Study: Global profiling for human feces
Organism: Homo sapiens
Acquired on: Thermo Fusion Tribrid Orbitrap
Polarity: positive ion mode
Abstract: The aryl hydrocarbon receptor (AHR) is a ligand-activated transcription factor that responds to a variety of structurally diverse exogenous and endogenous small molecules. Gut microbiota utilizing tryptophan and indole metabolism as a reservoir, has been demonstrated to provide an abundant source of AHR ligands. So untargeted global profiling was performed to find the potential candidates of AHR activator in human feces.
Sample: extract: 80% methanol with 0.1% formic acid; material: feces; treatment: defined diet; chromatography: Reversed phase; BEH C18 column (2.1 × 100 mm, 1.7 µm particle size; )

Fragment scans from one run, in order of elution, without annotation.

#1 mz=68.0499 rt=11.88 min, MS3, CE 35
Product m/z, norm. int.
50.080, 74
51.238, 100
54.017, 66
55.218, 83
56.792, 61
56.933, 82
57.066, 65
57.073, 71
57.105, 75
57.286, 68
57.309, 66
59.410, 72
60.366, 72
60.430, 70
62.447, 87

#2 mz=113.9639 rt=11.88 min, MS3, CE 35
Product m/z, norm. int.
52.081, 12
52.865, 13
66.231, 12
69.508, 12
70.000, 13
72.938, 100
80.590, 12
80.915, 11
83.353, 10
87.572, 11
88.384, 11
95.754, 12
96.516, 12
98.566, 10
98.774, 10
100.045, 12
109.487, 11

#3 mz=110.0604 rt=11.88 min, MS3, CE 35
Product m/z, norm. int.
66.685, 43
67.885, 41
85.690, 49
110.060, 100

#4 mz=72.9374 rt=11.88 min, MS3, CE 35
Product m/z, norm. int.
50.275, 18
50.451, 20
51.576, 19
52.771, 18
53.547, 20
55.444, 18
56.666, 18
56.732, 20
57.402, 17
58.627, 18
59.450, 23
63.701, 21
64.513, 23
65.796, 22
68.589, 21
72.938, 100

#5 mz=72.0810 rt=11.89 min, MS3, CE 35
Product m/z, norm. int.
51.739, 13
55.055, 33
56.050, 18
57.058, 42
70.065, 14
72.081, 100

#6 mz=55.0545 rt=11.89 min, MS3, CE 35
Product m/z, norm. int.
52.547, 71
52.770, 100

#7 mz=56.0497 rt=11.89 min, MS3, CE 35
Product m/z, norm. int.
51.002, 91
53.100, 100
53.779, 87
56.050, 85

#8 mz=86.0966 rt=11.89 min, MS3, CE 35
Product m/z, norm. int.
52.234, 20
57.057, 21
57.081, 20
57.805, 23
59.376, 17
59.517, 19
60.349, 18
60.866, 21
64.871, 19
65.406, 22
65.944, 22
68.424, 20
72.115, 19
72.680, 22
74.175, 20
77.776, 18
78.409, 20
82.520, 22
82.729, 16
86.097, 100

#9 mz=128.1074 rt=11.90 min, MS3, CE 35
Product m/z, norm. int.
57.224, 100
59.227, 100

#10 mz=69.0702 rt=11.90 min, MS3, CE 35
Product m/z, norm. int.
50.816, 85
51.789, 100
55.509, 96
55.987, 93
57.065, 96
58.104, 93
61.509, 97
61.814, 97
62.676, 96
63.139, 89
64.707, 85

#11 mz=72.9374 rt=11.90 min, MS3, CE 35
Product m/z, norm. int.
50.632, 66
50.869, 76
52.036, 60
52.194, 65
52.375, 100
56.877, 84
61.581, 79
62.888, 66
68.700, 66
70.395, 70

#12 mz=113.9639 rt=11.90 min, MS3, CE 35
Product m/z, norm. int.
70.936, 86
71.140, 82
72.937, 100
85.495, 88

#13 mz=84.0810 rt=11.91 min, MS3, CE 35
Product m/z, norm. int.
55.055, 10
56.050, 51
67.055, 4
71.975, 4
76.372, 3
82.066, 8
84.081, 100

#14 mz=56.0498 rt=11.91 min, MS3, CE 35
Product m/z, norm. int.
50.192, 73
51.301, 93
52.633, 100
53.573, 78
53.683, 84

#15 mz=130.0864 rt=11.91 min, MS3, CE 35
Product m/z, norm. int.
55.725, 87
61.718, 93
110.530, 100

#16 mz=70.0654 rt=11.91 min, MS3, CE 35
Product m/z, norm. int.
50.271, 6
52.265, 5
53.265, 6
53.549, 5
57.518, 6
58.544, 6
59.281, 5
61.338, 6
63.620, 6
64.909, 7
64.917, 6
66.500, 6
70.065, 100

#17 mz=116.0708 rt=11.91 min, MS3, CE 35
Product m/z, norm. int.
52.465, 82
52.694, 89
53.457, 95
53.800, 85
55.558, 83
56.571, 98
57.425, 81
59.505, 96
59.521, 89
60.822, 84
63.642, 93
72.882, 70
84.434, 92
84.619, 83
86.658, 100
89.960, 78
97.088, 76
104.243, 88
105.989, 75
109.875, 79
110.685, 81

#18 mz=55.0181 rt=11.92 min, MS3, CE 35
Product m/z, norm. int.
50.851, 100
51.323, 91
51.329, 83
51.655, 91
52.128, 79
52.333, 81
52.361, 87

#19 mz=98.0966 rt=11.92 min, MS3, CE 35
Product m/z, norm. int.
70.066, 29
98.097, 100

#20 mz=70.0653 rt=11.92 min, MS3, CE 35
Product m/z, norm. int.
51.192, 81
53.096, 84
55.064, 79
55.433, 96
56.667, 94
57.556, 79
58.348, 100
58.520, 75
58.573, 82
59.508, 87
62.550, 78
65.002, 98

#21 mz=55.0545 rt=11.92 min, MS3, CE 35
Product m/z, norm. int.
50.321, 97
50.652, 100
52.798, 95

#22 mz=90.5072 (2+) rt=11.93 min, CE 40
Product m/z, norm. int.
54.567, 13
55.036, 16
56.965, 57
57.935, 100
60.338, 16
65.595, 12
72.081, 85
88.005, 36
98.962, 23
115.964, 79
116.972, 25
168.679, 15
169.840, 15
176.704, 15
178.283, 29
179.550, 16

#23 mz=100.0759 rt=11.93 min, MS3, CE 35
Product m/z, norm. int.
56.050, 42
58.182, 17
77.206, 19
100.076, 100

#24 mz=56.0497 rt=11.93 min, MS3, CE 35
Product m/z, norm. int.
50.344, 39
53.314, 39
53.884, 44
56.050, 100

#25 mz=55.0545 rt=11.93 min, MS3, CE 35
Product m/z, norm. int.
51.154, 100
52.652, 96
52.658, 93

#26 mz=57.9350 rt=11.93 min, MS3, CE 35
Product m/z, norm. int.
50.149, 88
51.225, 96
52.918, 100
53.164, 84
54.137, 83

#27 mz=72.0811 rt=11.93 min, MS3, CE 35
Product m/z, norm. int.
50.079, 95
52.297, 85
53.162, 100
55.112, 100
55.949, 80
57.927, 99
62.532, 85
63.249, 82
63.577, 97
68.615, 86
69.294, 87

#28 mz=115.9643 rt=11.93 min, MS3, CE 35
Product m/z, norm. int.
52.657, 67
53.291, 59
54.024, 60
57.335, 63
57.934, 77
58.440, 67
58.983, 62
59.894, 73
59.904, 60
60.800, 58
63.141, 60
64.081, 72
69.962, 73
70.886, 62
74.473, 63
74.938, 100
77.850, 61
79.104, 69
80.265, 69
86.675, 67
87.498, 68
88.988, 62
90.366, 76
93.449, 55
96.191, 71
105.060, 60
108.756, 75

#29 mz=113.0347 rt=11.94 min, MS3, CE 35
Product m/z, norm. int.
52.454, 100
76.877, 91

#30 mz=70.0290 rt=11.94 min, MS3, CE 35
Product m/z, norm. int.
56.392, 94
57.524, 89
58.453, 100
58.576, 85
67.254, 88

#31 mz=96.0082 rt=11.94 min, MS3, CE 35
Product m/z, norm. int.
55.780, 89
70.025, 100

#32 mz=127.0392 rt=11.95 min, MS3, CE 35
Product m/z, norm. int.
53.039, 15
63.424, 12
64.578, 12
109.028, 12
121.805, 12
127.039, 100

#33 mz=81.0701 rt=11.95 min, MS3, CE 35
Product m/z, norm. int.
53.039, 60
66.547, 55
79.054, 100

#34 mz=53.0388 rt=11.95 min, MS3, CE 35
Product m/z, norm. int.
50.131, 100
51.023, 97

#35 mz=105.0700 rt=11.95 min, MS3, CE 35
Product m/z, norm. int.
62.874, 77
63.361, 79
79.054, 79
99.373, 85
105.071, 100

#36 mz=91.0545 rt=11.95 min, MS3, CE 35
Product m/z, norm. int.
65.925, 100

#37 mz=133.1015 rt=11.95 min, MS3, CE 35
Product m/z, norm. int.
60.843, 78
77.437, 82
78.048, 81
90.978, 82
105.071, 100

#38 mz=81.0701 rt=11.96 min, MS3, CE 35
Product m/z, norm. int.
51.409, 77
51.986, 72
52.943, 72
53.115, 100
53.648, 79
54.913, 74
55.897, 81
58.705, 85
63.103, 67
66.028, 72
68.468, 94
68.735, 72
72.564, 81
74.880, 85
78.936, 77

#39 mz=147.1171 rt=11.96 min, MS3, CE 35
Product m/z, norm. int.
78.964, 100
87.789, 86
100.832, 90
111.831, 84

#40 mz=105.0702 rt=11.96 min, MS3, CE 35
Product m/z, norm. int.
56.175, 69
57.422, 84
59.369, 74
62.152, 74
62.631, 70
64.388, 67
65.506, 71
70.908, 66
71.028, 65
71.736, 68
73.545, 71
74.800, 72
79.569, 68
81.692, 71
83.473, 72
87.166, 68
93.900, 70
95.337, 67
103.054, 72
105.070, 100
